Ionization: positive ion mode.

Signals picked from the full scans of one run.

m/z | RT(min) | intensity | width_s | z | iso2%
354.284 | 5.61 | 9.0e4 | 3 | 1 | 2
359.240 | 5.61 | 8.1e4 | 3 | 1 | 3
337.105 | 5.62 | 2.3e5 | 3 | 1 | 2
468.308 | 5.62 | 5.2e4 | 3 | 1 | 3
282.281 | 5.71 | 1.0e6 | 3 | 1 | 2
300.288 | 5.71 | 8.8e4 | 3 | 1 | 2
322.270 | 5.71 | 4.3e4 | 3 | 1 | -
289.139 | 5.74 | 4.8e4 | 3 | 1 | -
494.326 | 5.80 | 2.1e5 | 4 | 1 | 3
266.641 | 5.80 | 4.6e4 | 4 | - | -
372.309 | 5.80 | 4.1e4 | 3 | 1 | -
372.313 | 5.81 | 4.1e4 | 3 | - | -
299.218 | 5.84 | 9.5e4 | 3 | - | -
302.305 | 5.85 | 4.1e4 | 3 | 1 | -
520.341 | 5.91 | 9.8e4 | 3 | 1 | 4
482.325 | 5.96 | 5.1e4 | 3 | 1 | -
478.294 | 5.99 | 1.9e5 | 3 | 1 | 3
502.293 | 5.99 | 1.2e5 | 3 | 1 | 6
214.917 | 6.01 | 1.0e6 | 1 | - | -
84.959 | 6.01 | 9.0e5 | 1 | - | -
344.876 | 6.01 | 1.8e5 | 2 | - | -
232.927 | 6.01 | 9.5e4 | 2 | - | -
279.093 | 6.01 | 4.8e4 | 1 | - | -
298.042 | 6.01 | 3.6e4 | 2 | - | -
544.341 | 6.02 | 2.3e5 | 3 | 1 | 4
542.323 | 6.02 | 2.0e5 | 2 | 1 | -
520.341 | 6.02 | 1.6e6 | 3 | 1 | 3
104.108 | 6.02 | 1.2e5 | 4 | 1 | -
520.571 | 6.02 | 6.7e4 | 3 | 1 | -
280.150 | 6.02 | 6.3e4 | 4 | 2 | -
604.293 | 6.02 | 4.7e4 | 3 | 1 | 6
291.650 | 6.02 | 4.6e4 | 4 | 1 | -
424.342 | 6.10 | 6.1e4 | 3 | 1 | -
454.294 | 6.14 | 4.2e4 | 4 | 1 | 3
313.272 | 6.14 | 3.2e4 | 4 | 1 | 3
462.298 | 6.16 | 4.0e4 | 3 | 1 | -
496.341 | 6.17 | 1.0e6 | 3 | 1 | 2
267.648 | 6.17 | 1.6e5 | 1 | 2 | -
518.322 | 6.17 | 1.5e5 | 3 | 1 | -
104.106 | 6.17 | 8.5e4 | 4 | 1 | -
496.567 | 6.17 | 4.7e4 | 3 | 1 | -
580.292 | 6.17 | 3.9e4 | 3 | 1 | 7
269.207 | 6.26 | 8.7e4 | 3 | 1 | -
546.356 | 6.26 | 7.2e4 | 3 | 1 | 5
313.235 | 6.26 | 2.9e5 | 2 | 1 | 2
752.515 | 6.26 | 7.0e4 | 3 | 1 | 8
492.241 | 6.27 | 5.4e4 | 3 | 1 | -
449.198 | 6.27 | 4.8e4 | 3 | 1 | -
357.260 | 6.27 | 4.6e4 | 3 | 1 | -
314.236 | 6.27 | 3.2e4 | 3 | 1 | 7
454.294 | 6.28 | 1.0e6 | 3 | 1 | 2
708.489 | 6.28 | 1.7e5 | 3 | 1 | 6
476.274 | 6.28 | 9.3e4 | 3 | 1 | -
246.623 | 6.28 | 8.9e4 | 3 | 2 | -
436.282 | 6.28 | 8.7e4 | 3 | 1 | 3
454.509 | 6.28 | 4.7e4 | 3 | 1 | -
713.446 | 6.28 | 3.3e4 | 4 | 1 | 10
664.462 | 6.29 | 2.5e5 | 3 | 1 | 5
494.290 | 6.29 | 1.0e5 | 3 | 2 | -
669.416 | 6.29 | 5.3e4 | 3 | 1 | 7
496.346 | 6.31 | 6.0e6 | 5 | 1 | 7
496.567 | 6.31 | 7.9e5 | 3 | 1 | -
496.741 | 6.31 | 2.9e5 | 3 | 1 | -
496.854 | 6.31 | 2.1e5 | 3 | - | -
534.296 | 6.31 | 1.5e5 | 4 | 1 | 7
991.672 | 6.31 | 1.5e5 | 2 | 1 | 12
518.555 | 6.31 | 9.4e4 | 4 | 1 | -
459.249 | 6.31 | 9.4e4 | 4 | 1 | 3
276.650 | 6.31 | 8.7e4 | 4 | - | -
497.963 | 6.31 | 7.4e4 | 3 | - | -
507.321 | 6.31 | 7.3e4 | 3 | 2 | -
268.656 | 6.31 | 6.9e4 | 4 | 2 | -
599.439 | 6.31 | 5.6e4 | 2 | 1 | 5
526.304 | 6.31 | 4.7e4 | 3 | 2 | -
597.282 | 6.31 | 4.6e4 | 4 | 1 | 5
184.072 | 6.31 | 3.4e4 | 4 | - | -
280.174 | 6.31 | 3.1e4 | 4 | - | -
518.322 | 6.31 | 2.5e6 | 4 | 1 | 2
267.648 | 6.31 | 1.6e6 | 4 | 2 | -
515.317 | 6.31 | 6.7e5 | 3 | 2 | -
580.292 | 6.31 | 2.4e5 | 4 | - | -
497.858 | 6.31 | 1.4e5 | 3 | - | -
478.330 | 6.31 | 1.3e5 | 3 | 1 | -
762.980 | 6.31 | 1.0e5 | 3 | 2 | -
356.528 | 6.31 | 3.7e4 | 3 | 3 | -
765.979 | 6.31 | 3.6e4 | 3 | 2 | -
280.170 | 6.31 | 3.1e4 | 3 | - | -
763.976 | 6.31 | 3.1e4 | 2 | 1 | -
620.437 | 6.32 | 3.4e5 | 4 | 1 | 5
480.309 | 6.32 | 8.2e4 | 3 | - | -
625.391 | 6.32 | 7.6e4 | 3 | 1 | 5
309.623 | 6.32 | 6.0e4 | 5 | 2 | -
339.288 | 6.32 | 5.1e4 | 4 | - | -
581.365 | 6.33 | 8.6e4 | 4 | 1 | 5
576.413 | 6.34 | 4.6e5 | 4 | 1 | 3
400.341 | 6.34 | 6.8e5 | 3 | 1 | 3
522.355 | 6.34 | 2.9e5 | 3 | 1 | -
104.107 | 6.34 | 1.3e5 | 8 | 1 | -
544.337 | 6.34 | 4.6e4 | 3 | 1 | -
280.657 | 6.34 | 4.5e4 | 3 | - | -
332.329 | 6.34 | 3.8e4 | 3 | 1 | -
400.546 | 6.34 | 3.3e4 | 2 | 1 | -
532.385 | 6.35 | 4.3e5 | 4 | 1 | -
537.340 | 6.35 | 1.2e5 | 4 | 1 | 4
399.249 | 6.36 | 6.4e4 | 3 | - | -
488.358 | 6.36 | 2.7e5 | 4 | 1 | 3
493.314 | 6.36 | 2.0e5 | 4 | 1 | 3
421.233 | 6.36 | 1.3e5 | 3 | 1 | -
427.305 | 6.37 | 3.6e4 | 4 | - | -
472.360 | 6.37 | 3.5e4 | 4 | 1 | 5
449.288 | 6.37 | 2.0e5 | 4 | 1 | 3
444.333 | 6.37 | 1.2e5 | 4 | 1 | 3
405.261 | 6.38 | 2.1e5 | 3 | 1 | 2
361.235 | 6.38 | 1.2e5 | 4 | 1 | 2
125.985 | 6.40 | 1.2e5 | 7 | 1 | -
284.330 | 6.41 | 3.2e4 | 3 | 1 | -
259.631 | 6.44 | 1.5e5 | 3 | 2 | -
475.216 | 6.44 | 1.3e5 | 3 | - | -
518.258 | 6.44 | 1.0e5 | 3 | 1 | -
480.310 | 6.44 | 2.5e6 | 3 | 1 | 2
502.292 | 6.44 | 1.8e5 | 3 | 1 | -
462.298 | 6.44 | 1.2e5 | 3 | 1 | 3
480.534 | 6.44 | 1.0e5 | 3 | 1 | -
339.289 | 6.44 | 1.0e5 | 3 | 1 | 3
480.705 | 6.44 | 3.6e4 | 3 | - | -
426.359 | 6.45 | 5.6e5 | 3 | 1 | -
520.306 | 6.45 | 7.5e4 | 3 | 2 | -
478.279 | 6.46 | 3.4e4 | 3 | 2 | -
272.669 | 6.46 | 4.2e4 | 3 | - | -
523.890 | 6.46 | 3.9e4 | 3 | - | -
522.359 | 6.47 | 4.4e6 | 4 | 1 | 4
544.337 | 6.47 | 1.7e6 | 4 | 1 | 2
280.657 | 6.47 | 5.4e5 | 4 | 2 | -
522.589 | 6.47 | 2.8e5 | 3 | 1 | -
522.771 | 6.47 | 9.7e4 | 3 | 1 | -
499.299 | 6.47 | 9.3e4 | 3 | 2 | -
560.312 | 6.47 | 8.0e4 | 4 | 1 | 7
606.307 | 6.47 | 7.4e4 | 4 | 1 | 5
522.885 | 6.47 | 6.8e4 | 3 | - | -
541.329 | 6.47 | 6.4e4 | 3 | 2 | -
544.576 | 6.47 | 6.3e4 | 4 | 1 | -
485.263 | 6.47 | 5.4e4 | 4 | 1 | -
504.344 | 6.47 | 5.1e4 | 4 | 1 | -
438.299 | 6.47 | 2.4e6 | 4 | 1 | 3
460.281 | 6.47 | 1.4e5 | 3 | 1 | -
438.511 | 6.47 | 1.3e5 | 3 | 1 | -
476.242 | 6.47 | 6.3e4 | 4 | 1 | -
438.678 | 6.47 | 4.0e4 | 3 | 1 | -
238.627 | 6.48 | 1.3e5 | 3 | 2 | -
482.361 | 6.48 | 8.8e4 | 3 | 1 | 3
433.201 | 6.48 | 7.0e4 | 3 | 1 | -
214.917 | 6.51 | 9.5e5 | 1 | - | -
84.958 | 6.51 | 8.6e5 | 1 | - | -
344.876 | 6.51 | 1.7e5 | 2 | - | -
232.928 | 6.51 | 9.4e4 | 1 | - | -
279.093 | 6.51 | 5.3e4 | 1 | 1 | -
481.323 | 6.52 | 9.6e4 | 2 | - | -
342.335 | 6.54 | 3.2e4 | 3 | 1 | -
383.206 | 6.55 | 2.3e5 | 3 | 1 | 2
440.412 | 6.60 | 7.1e4 | 3 | 1 | 4
459.219 | 6.62 | 6.5e4 | 4 | 1 | 6
251.636 | 6.62 | 6.3e4 | 4 | 2 | -
464.315 | 6.62 | 1.3e6 | 4 | 1 | 3
486.298 | 6.62 | 8.1e4 | 4 | 1 | -
464.535 | 6.62 | 6.0e4 | 4 | 1 | -
502.264 | 6.62 | 4.4e4 | 4 | 1 | 7
508.378 | 6.63 | 6.1e4 | 3 | 1 | -
548.374 | 6.64 | 1.3e5 | 3 | 1 | 4
368.352 | 6.64 | 8.1e4 | 3 | 1 | 5
468.310 | 6.65 | 6.4e4 | 3 | 1 | -
510.358 | 6.67 | 1.6e5 | 3 | 1 | 3
371.276 | 6.70 | 3.4e4 | 4 | 1 | 4
305.269 | 6.70 | 3.2e4 | 4 | 1 | -
327.252 | 6.70 | 4.4e5 | 3 | 1 | 1
452.315 | 6.73 | 4.9e4 | 4 | 1 | 4
428.373 | 6.83 | 2.8e5 | 3 | 1 | 4
452.315 | 6.85 | 1.1e5 | 3 | 1 | -
482.326 | 6.88 | 1.5e5 | 3 | 1 | 3
341.306 | 6.88 | 9.6e4 | 3 | 1 | 2
454.391 | 6.88 | 8.7e4 | 3 | 1 | 4
524.372 | 6.90 | 2.7e5 | 4 | 1 | 3
546.354 | 6.90 | 3.4e4 | 3 | 1 | -
104.107 | 6.90 | 3.7e4 | 4 | 1 | -
281.662 | 6.90 | 3.2e4 | 4 | 2 | -
425.215 | 7.00 | 2.0e5 | 3 | 1 | -
214.917 | 7.01 | 9.6e5 | 1 | - | -
84.958 | 7.01 | 8.2e5 | 1 | - | -
279.093 | 7.01 | 5.4e4 | 1 | 1 | -
482.326 | 7.02 | 3.3e6 | 4 | 1 | 3
504.307 | 7.02 | 5.0e5 | 4 | 1 | -
464.315 | 7.02 | 3.2e5 | 3 | 1 | 2
341.306 | 7.02 | 2.2e5 | 4 | 1 | 2
482.549 | 7.02 | 1.9e5 | 4 | 1 | -
260.641 | 7.02 | 1.7e5 | 4 | 1 | -
520.276 | 7.02 | 1.1e5 | 4 | 1 | -
482.726 | 7.02 | 7.0e4 | 3 | - | -
501.301 | 7.02 | 6.6e4 | 3 | 2 | -
477.229 | 7.02 | 6.2e4 | 4 | 1 | -
482.834 | 7.02 | 5.1e4 | 3 | 1 | -
522.322 | 7.04 | 1.1e5 | 3 | 2 | -
